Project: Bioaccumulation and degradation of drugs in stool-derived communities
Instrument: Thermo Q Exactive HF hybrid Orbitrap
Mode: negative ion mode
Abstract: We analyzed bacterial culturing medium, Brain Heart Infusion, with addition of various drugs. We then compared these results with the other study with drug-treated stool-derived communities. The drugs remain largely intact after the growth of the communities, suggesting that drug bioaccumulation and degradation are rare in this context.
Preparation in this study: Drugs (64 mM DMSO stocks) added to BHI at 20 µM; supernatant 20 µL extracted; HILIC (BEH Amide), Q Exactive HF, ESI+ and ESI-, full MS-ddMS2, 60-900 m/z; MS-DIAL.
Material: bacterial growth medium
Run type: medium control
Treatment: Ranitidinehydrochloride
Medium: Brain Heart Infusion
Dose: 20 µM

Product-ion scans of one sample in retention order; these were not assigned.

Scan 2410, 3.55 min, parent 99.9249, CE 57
# High (above 40% of base peak)
99.9249
# Low (below 10%)
59.3788; 93.7763; 55.8856

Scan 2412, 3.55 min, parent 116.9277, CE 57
# High (above 40% of base peak)
116.9277; 99.9249
# Low (below 10%)
73.0286; 100.9252

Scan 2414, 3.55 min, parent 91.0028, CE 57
# High (above 40% of base peak)
80.0797; 77.2382; 84.9074

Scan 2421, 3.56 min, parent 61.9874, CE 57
# High (above 40% of base peak)
61.9874

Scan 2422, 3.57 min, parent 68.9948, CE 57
# High (above 40% of base peak)
68.9949

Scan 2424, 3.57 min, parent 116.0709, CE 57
# High (above 40% of base peak)
99.9249; 116.0709

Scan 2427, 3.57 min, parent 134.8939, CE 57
# High (above 40% of base peak)
134.8939
# Mid (10-40%)
99.9247
# Low (below 10%)
85.0084

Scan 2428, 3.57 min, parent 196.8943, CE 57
# High (above 40% of base peak)
78.9582; 196.8940
# Mid (10-40%)
152.9038
# Low (below 10%)
116.9276

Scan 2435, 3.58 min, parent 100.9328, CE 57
# High (above 40% of base peak)
100.9325
# Mid (10-40%)
89.9634; 61.0477; 84.0231

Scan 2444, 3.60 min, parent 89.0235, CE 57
# High (above 40% of base peak)
89.0235
# Mid (10-40%)
50.2332; 61.9344

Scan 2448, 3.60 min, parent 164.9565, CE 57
# High (above 40% of base peak)
96.9687; 78.9581
# Low (below 10%)
148.0473; 136.9317; 126.1439

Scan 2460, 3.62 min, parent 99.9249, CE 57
# High (above 40% of base peak)
99.9249
# Low (below 10%)
95.2234; 95.4243; 94.2286; 51.6829

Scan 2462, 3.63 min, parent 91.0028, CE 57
# High (above 40% of base peak)
89.0955; 53.5497; 56.6684

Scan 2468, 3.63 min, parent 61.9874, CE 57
# High (above 40% of base peak)
61.9874
# Low (below 10%)
54.8004

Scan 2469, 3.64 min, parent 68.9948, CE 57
# High (above 40% of base peak)
68.9948
# Low (below 10%)
61.5072; 66.0920; 52.1189; 55.3453

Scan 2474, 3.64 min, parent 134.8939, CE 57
# High (above 40% of base peak)
134.8939
# Mid (10-40%)
99.9251
# Low (below 10%)
86.9286; 82.0783; 122.9934; 73.9195

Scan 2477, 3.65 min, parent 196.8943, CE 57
# High (above 40% of base peak)
78.9582; 196.8938; 152.9039
# Mid (10-40%)
116.9281

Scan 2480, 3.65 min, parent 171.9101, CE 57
# High (above 40% of base peak)
99.9250
# Mid (10-40%)
171.9102
# Low (below 10%)
137.1161; 76.3064; 62.6611; 54.6490; 53.4827; 51.2291

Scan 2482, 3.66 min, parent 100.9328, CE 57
# High (above 40% of base peak)
100.9325
# Mid (10-40%)
85.2680; 75.4470

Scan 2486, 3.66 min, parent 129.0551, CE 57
# High (above 40% of base peak)
118.4639; 94.3949; 56.4823; 126.7628; 50.2370; 58.9925

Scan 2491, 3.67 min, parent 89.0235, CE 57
# High (above 40% of base peak)
89.0234
# Mid (10-40%)
83.9221; 77.8817; 83.9172; 84.0143; 68.9660; 59.0097; 77.0012; 64.0571; 57.0181; 57.9368; 72.0657; 67.0381; 52.9167; 74.8741; 57.0268

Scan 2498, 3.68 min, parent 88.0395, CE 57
# High (above 40% of base peak)
88.0396
# Mid (10-40%)
54.9472

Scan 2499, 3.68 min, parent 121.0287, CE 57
# High (above 40% of base peak)
121.0287
# Mid (10-40%)
104.9466

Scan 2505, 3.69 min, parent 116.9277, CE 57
# High (above 40% of base peak)
116.9277; 99.9249
# Low (below 10%)
73.0284; 100.9247

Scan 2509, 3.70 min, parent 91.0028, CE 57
# High (above 40% of base peak)
77.2709; 60.7898; 62.5892; 52.9426; 68.0132; 83.6876

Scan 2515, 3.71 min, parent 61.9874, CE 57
# High (above 40% of base peak)
61.9874
# Low (below 10%)
53.9049

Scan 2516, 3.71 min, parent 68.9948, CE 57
# High (above 40% of base peak)
68.9948
# Low (below 10%)
62.1724

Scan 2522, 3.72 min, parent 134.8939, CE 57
# High (above 40% of base peak)
134.8940
# Mid (10-40%)
99.9246
# Low (below 10%)
87.0044

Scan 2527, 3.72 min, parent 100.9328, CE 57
# High (above 40% of base peak)
100.9329
# Mid (10-40%)
72.6893

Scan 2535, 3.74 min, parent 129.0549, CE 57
# High (above 40% of base peak)
54.7416; 126.8124; 59.9694; 74.0421; 50.1904

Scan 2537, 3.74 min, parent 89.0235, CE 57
# High (above 40% of base peak)
89.0234; 66.3965
# Mid (10-40%)
69.0707

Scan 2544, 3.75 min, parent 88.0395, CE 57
# High (above 40% of base peak)
88.0393; 57.3819
# Mid (10-40%)
81.4418; 67.7712

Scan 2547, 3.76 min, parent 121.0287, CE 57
# High (above 40% of base peak)
121.0287
# Mid (10-40%)
118.3847; 103.9063; 81.6782; 77.1820; 51.9682

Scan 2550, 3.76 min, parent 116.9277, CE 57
# High (above 40% of base peak)
116.9277; 99.9249
# Low (below 10%)
73.0286; 100.9252

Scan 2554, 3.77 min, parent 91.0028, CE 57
# High (above 40% of base peak)
50.7328; 80.2435; 50.4560; 50.6285; 85.7998; 50.4533

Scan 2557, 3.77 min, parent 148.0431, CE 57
# High (above 40% of base peak)
77.5544; 103.0943; 61.5487; 59.9867

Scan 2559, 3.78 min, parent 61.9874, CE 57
# High (above 40% of base peak)
61.9874
# Low (below 10%)
58.3680

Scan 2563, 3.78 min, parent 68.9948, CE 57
# High (above 40% of base peak)
68.9948
# Low (below 10%)
60.7165; 54.9960; 65.7634; 56.2230

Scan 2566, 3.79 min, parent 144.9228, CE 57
# High (above 40% of base peak)
115.9198
# Mid (10-40%)
103.5715; 69.1770; 91.0539; 121.5505; 52.6082

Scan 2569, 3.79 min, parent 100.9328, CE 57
# High (above 40% of base peak)
100.9328; 86.3502
# Mid (10-40%)
56.6699; 78.9403; 84.3689; 62.8775; 52.4515

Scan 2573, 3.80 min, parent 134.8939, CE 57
# High (above 40% of base peak)
128.7518; 74.2550; 79.1188
